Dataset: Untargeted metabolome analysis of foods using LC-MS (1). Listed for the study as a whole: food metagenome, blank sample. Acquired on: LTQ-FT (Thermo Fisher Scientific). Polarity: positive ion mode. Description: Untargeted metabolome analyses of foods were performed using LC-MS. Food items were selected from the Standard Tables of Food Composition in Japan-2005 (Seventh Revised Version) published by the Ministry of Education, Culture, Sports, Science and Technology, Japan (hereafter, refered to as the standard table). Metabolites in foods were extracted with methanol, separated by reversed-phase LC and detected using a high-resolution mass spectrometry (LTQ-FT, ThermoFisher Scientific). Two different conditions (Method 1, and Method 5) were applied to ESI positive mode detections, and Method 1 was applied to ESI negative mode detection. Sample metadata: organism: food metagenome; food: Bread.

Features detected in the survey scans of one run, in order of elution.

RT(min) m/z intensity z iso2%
11.64 811.273 1.5e5 1 -
11.67 829.284 5.4e5 1 8
11.70 685.238 1.4e7 1 4
11.70 667.228 2.4e6 1 4
11.73 685.218 4.7e5 1 5
11.73 490.177 1.5e5 1 -
11.73 783.219 1.3e5 1 9
11.77 505.177 3.7e5 1 4
11.77 441.101 1.3e5 1 -
11.96 487.166 3.8e5 - -
11.96 347.095 1.3e5 1 -
11.96 1013.318 1.2e5 - -
11.99 325.112 1.2e7 1 1
11.99 649.218 2.0e6 1 5
12.02 509.148 3.5e5 1 4
12.02 671.201 3.3e5 1 8
12.02 289.092 1.7e5 - -
12.11 579.213 1.7e5 1 -
12.11 851.265 1.7e5 1 -
12.11 244.092 1.5e5 1 -
12.14 361.172 1.4e5 1 -
12.19 527.158 5.1e5 - -
12.19 235.165 3.4e5 1 -
12.19 235.164 1.6e5 1 -
12.19 708.225 1.3e5 1 -
12.39 619.205 2.6e5 1 5
12.42 277.089 1.8e5 1 -
12.70 731.220 4.5e5 1 6
12.70 455.188 3.6e5 1 -
12.70 691.228 2.4e5 1 7
12.70 709.239 2.0e5 1 6
12.82 569.168 2.8e5 1 4
13.18 608.203 1.4e6 1 3
13.27 664.265 1.9e5 1 -
13.30 569.168 4.8e5 1 3
13.30 502.213 1.4e5 1 -
13.33 973.324 7.2e5 1 10
13.33 407.116 3.2e5 1 9
13.41 268.104 5.1e6 1 -
13.41 476.198 6.8e5 1 -
13.41 816.299 5.0e5 1 -
13.41 654.246 4.0e5 1 -
13.41 439.178 3.0e5 1 -
13.41 551.196 2.9e5 1 -
13.41 638.252 2.9e5 1 -
13.41 978.353 2.1e5 1 -
13.41 252.109 2.1e5 - -
13.41 536.185 2.0e5 - -
13.41 843.093 1.6e5 - -
13.41 690.551 1.5e5 - -
13.41 964.821 1.4e5 - -
13.41 614.738 1.3e5 - -
13.41 562.070 1.3e5 - -
13.41 519.210 1.3e5 1 -
13.41 613.825 1.3e5 - -
13.41 562.950 1.3e5 - -
13.41 750.201 1.2e5 - -
13.41 726.231 1.2e5 - -
13.43 284.099 2.3e6 1 2
13.43 567.190 7.2e5 1 -
13.43 552.180 2.2e5 1 -
13.43 325.113 1.8e5 1 -
13.43 690.539 1.6e5 - -
13.43 1135.378 1.5e5 1 18
13.43 517.715 1.3e5 - -
13.43 269.088 1.3e5 - -
13.46 231.084 1.6e5 - -
13.46 393.137 1.3e5 1 -
18.75 439.178 5.8e5 1 1
18.75 417.196 1.5e5 - -
18.78 325.113 9.1e5 1 2
18.78 608.204 3.9e5 1 3
18.78 338.144 2.0e5 1 -
18.78 453.171 1.8e5 1 -
18.78 231.084 1.4e5 1 -
18.78 245.076 1.3e5 - -
18.80 973.324 3.6e5 1 10
18.80 393.136 2.0e5 1 -
18.80 388.181 1.7e5 1 -
18.80 763.283 1.2e5 1 -
18.96 269.107 1.8e5 1 -
18.99 800.304 1.4e5 1 6
19.01 268.103 4.9e6 1 1
19.05 638.251 4.3e5 1 5
19.59 284.098 1.7e6 1 1
19.59 567.189 6.8e5 1 2
19.65 552.179 1.9e5 1 3
19.82 252.109 1.9e5 1 -
24.16 1135.374 3.5e5 1 14
24.40 282.119 2.3e5 1 1
29.34 640.586 1.4e5 1 -
29.37 512.671 1.3e5 - -
29.40 600.073 2.3e5 1 -
29.43 559.559 9.1e5 1 -
29.43 559.308 7.3e5 2 -
29.43 447.849 3.8e5 - -
29.43 447.649 3.0e5 1 -
29.43 448.050 2.5e5 - -
29.43 560.061 2.2e5 - -
29.43 599.822 1.6e5 2 -
29.46 745.410 1.6e5 3 -
29.69 531.049 1.6e5 - -
30.25 606.254 1.9e5 1 3
32.07 298.096 4.9e5 1 4
32.50 588.298 4.0e5 1 3
32.59 587.580 3.6e5 2 -
32.59 470.266 1.7e5 - -
32.62 587.830 4.4e5 1 -
32.62 470.466 2.0e5 - -
32.62 588.332 1.3e5 - -
32.62 470.667 1.2e5 - -
35.04 616.102 1.8e5 1 -
35.26 724.648 1.6e5 - -
35.26 724.397 1.5e5 2 -
35.36 652.610 1.4e5 - -
35.49 667.285 4.5e5 1 -
35.49 667.035 2.9e5 2 -
35.49 667.786 1.8e5 - -
35.75 670.368 1.1e6 1 -
35.75 670.118 7.1e5 2 -
35.75 670.870 4.0e5 - -
35.75 893.157 1.5e5 3 -
36.27 702.639 1.4e5 2 -
36.53 618.740 1.3e5 - -
36.57 618.539 1.6e5 - -
36.60 720.397 1.5e6 2 -
36.60 720.147 8.9e5 2 -
36.60 959.864 1.4e5 3 -
36.63 553.718 7.0e5 - -
36.63 553.918 5.6e5 - -
36.63 553.517 4.9e5 1 -
36.63 554.119 2.7e5 - -
36.63 586.129 1.5e5 - -
36.63 586.329 1.3e5 - -
36.66 691.895 3.1e5 1 -
36.66 692.146 2.5e5 - -
36.66 691.645 1.8e5 1 -
37.28 704.958 1.2e5 - -
37.39 1006.326 8.3e5 - -
37.39 1006.469 7.4e5 - -
37.39 1006.612 5.2e5 - -
37.39 1006.755 3.2e5 - -
37.39 1006.899 1.8e5 - -
37.39 1005.899 1.7e5 - -
37.42 1006.041 4.2e5 - -
37.42 875.657 1.4e5 - -
37.42 1400.450 1.3e5 1 -
37.45 1400.250 1.2e5 - -
37.48 1006.184 5.3e5 - -
37.48 1173.546 2.7e5 3 -
37.51 1000.606 1.8e6 - -
37.51 1000.464 1.6e6 1 5
37.51 1000.749 1.4e6 - -
37.51 1000.892 1.3e6 1 5
37.51 1000.322 1.2e6 1 2
37.51 1001.036 9.3e5 1 4
37.51 1000.180 5.5e5 1 12
37.51 1166.709 3.3e5 3 -
37.51 997.465 2.1e5 - -
37.51 1400.652 1.6e5 - -
37.51 1173.377 1.5e5 3 -
37.51 1000.039 1.4e5 - -
37.51 997.607 1.3e5 - -
37.54 1166.874 7.5e5 3 -
37.54 678.892 6.3e5 2 -
37.54 997.321 3.4e5 - -
37.54 996.321 3.2e5 - -
37.57 1395.047 1.2e5 1 -
37.60 996.747 1.4e6 1 -
37.60 996.605 1.1e6 - -
37.60 997.034 8.9e5 - -
37.60 996.463 7.8e5 - -
37.60 997.178 6.5e5 - -
37.60 1162.206 2.7e5 3 -
37.63 996.891 1.2e6 1 -
37.66 1162.373 5.0e5 3 -
37.80 709.813 2.4e5 2 -
37.80 709.563 1.5e5 2 -
37.90 749.750 2.7e5 3 -
37.96 629.997 1.3e5 3 -
38.37 707.137 1.7e5 1 -
38.49 695.557 5.9e5 2 -
38.49 695.307 3.7e5 2 -
38.97 820.663 1.2e5 - -
39.00 656.330 4.0e5 - -
39.00 656.130 3.9e5 1 -
39.00 820.161 3.2e5 1 -
39.00 656.530 3.0e5 - -
39.00 819.911 2.8e5 2 -
39.00 655.930 1.8e5 1 -
39.00 819.661 1.5e5 - -
39.03 548.643 2.8e5 3 -
39.06 757.166 3.0e5 1 -
39.06 756.916 1.7e5 2 -
39.06 757.667 1.3e5 - -
39.12 643.361 3.5e5 2 -
39.12 644.114 1.8e5 - -
39.12 857.480 1.5e5 3 -
39.12 515.091 1.4e5 - -
39.12 514.890 1.2e5 - -
